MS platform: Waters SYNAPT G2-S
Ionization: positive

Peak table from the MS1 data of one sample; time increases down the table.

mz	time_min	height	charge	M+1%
140.962	8.06	2.5e2	-	-
118.967	8.06	1.5e2	-	-
286.310	8.12	8.8e2	-	-
351.213	8.12	8.3e2	-	-
132.056	8.12	2.6e2	-	-
182.963	8.12	1.7e2	-	-
367.246	8.18	1.4e3	-	-
320.256	8.18	1.3e3	-	-
436.343	8.26	1.0e3	-	-
325.198	8.26	6.4e2	-	-
157.083	8.26	2.6e2	-	-
158.097	8.31	3.2e2	-	-
233.076	8.31	2.8e2	-	-
166.097	8.31	2.7e2	-	-
174.082	8.31	2.2e2	-	-
102.955	8.39	5.4e2	-	-
321.204	8.39	4.0e2	-	-
174.090	8.39	3.6e2	-	-
167.987	8.39	2.9e2	-	-
319.224	8.39	2.8e2	-	-
134.067	8.39	2.7e2	-	-
357.223	8.39	2.4e2	-	-
141.984	8.45	1.9e3	-	-
360.361	8.45	7.4e2	-	-
235.167	8.45	6.1e2	-	-
287.199	8.45	2.9e2	-	-
243.883	8.45	2.6e2	-	-
165.991	8.53	7.3e2	-	-
293.208	8.53	5.7e2	-	-
133.975	8.53	3.5e2	-	-
105.954	8.53	2.3e2	-	-
263.198	8.59	5.6e2	-	-
383.306	8.59	4.0e2	-	-
123.092	8.59	3.5e2	-	-
269.208	8.64	1.5e3	-	-
654.384	8.64	1.5e3	-	-
667.404	8.64	1.4e3	-	-
385.177	8.64	1.3e3	-	-
659.373	8.64	8.9e2	-	-
588.349	8.72	1.4e3	-	-
279.192	8.72	1.2e3	-	-
669.888	8.72	5.2e2	-	-
561.322	8.72	4.8e2	-	-
124.965	8.78	1.8e3	-	-
149.023	8.78	1.4e3	-	-
277.213	8.78	1.2e3	-	-
699.378	8.78	8.7e2	-	-
126.960	8.78	6.5e2	-	-
623.375	8.86	1.1e3	-	-
647.382	8.86	9.3e2	-	-
100.511	8.86	7.6e2	-	-
133.086	8.86	7.3e2	-	-
177.112	8.86	6.5e2	-	-
174.089	8.86	5.2e2	-	-
143.959	8.86	4.9e2	-	-
638.387	8.86	3.6e2	-	-
389.213	8.92	1.7e3	-	-
133.064	8.92	1.5e3	-	-
349.235	8.92	9.4e2	-	-
613.340	8.92	7.4e2	-	-
283.224	9.00	1.7e3	-	-
550.429	9.00	1.7e3	-	-
201.073	9.00	5.7e2	-	-
712.425	9.06	1.2e3	-	-
291.229	9.06	1.2e3	-	-
327.250	9.06	1.1e3	-	-
580.348	9.06	9.8e2	-	-
363.250	9.12	1.9e3	-	-
282.278	9.12	1.8e3	-	-
536.163	9.12	3.8e2	-	-
309.204	9.20	1.5e3	-	-
383.182	9.20	6.0e2	-	-
313.234	9.26	5.9e2	-	-
531.384	9.26	5.1e2	-	-
307.223	9.26	4.7e2	-	-
343.223	9.26	4.4e2	-	-
299.918	9.34	1.3e3	-	-
305.244	9.34	9.9e2	-	-
399.214	9.34	7.6e2	-	-
677.477	9.34	6.0e2	-	-
622.469	9.34	4.7e2	-	-
395.240	9.34	3.8e2	-	-
371.162	9.34	3.1e2	-	-
297.923	9.40	1.7e3	-	-
491.295	9.40	1.6e3	-	-
283.263	9.40	9.1e2	-	-
333.276	9.40	8.0e2	-	-
243.884	9.40	3.9e2	-	-
250.180	9.40	3.4e2	-	-
360.361	9.40	3.4e2	-	-
152.022	9.40	3.3e2	-	-
286.310	9.40	3.1e2	-	-
443.333	9.48	1.3e3	-	-
187.126	9.48	1.1e3	-	-
351.250	9.48	9.3e2	-	-
735.518	9.48	8.4e2	-	-
487.361	9.48	7.9e2	-	-
185.115	9.48	7.5e2	-	-
319.260	9.48	6.7e2	-	-
467.298	9.48	6.7e2	-	-
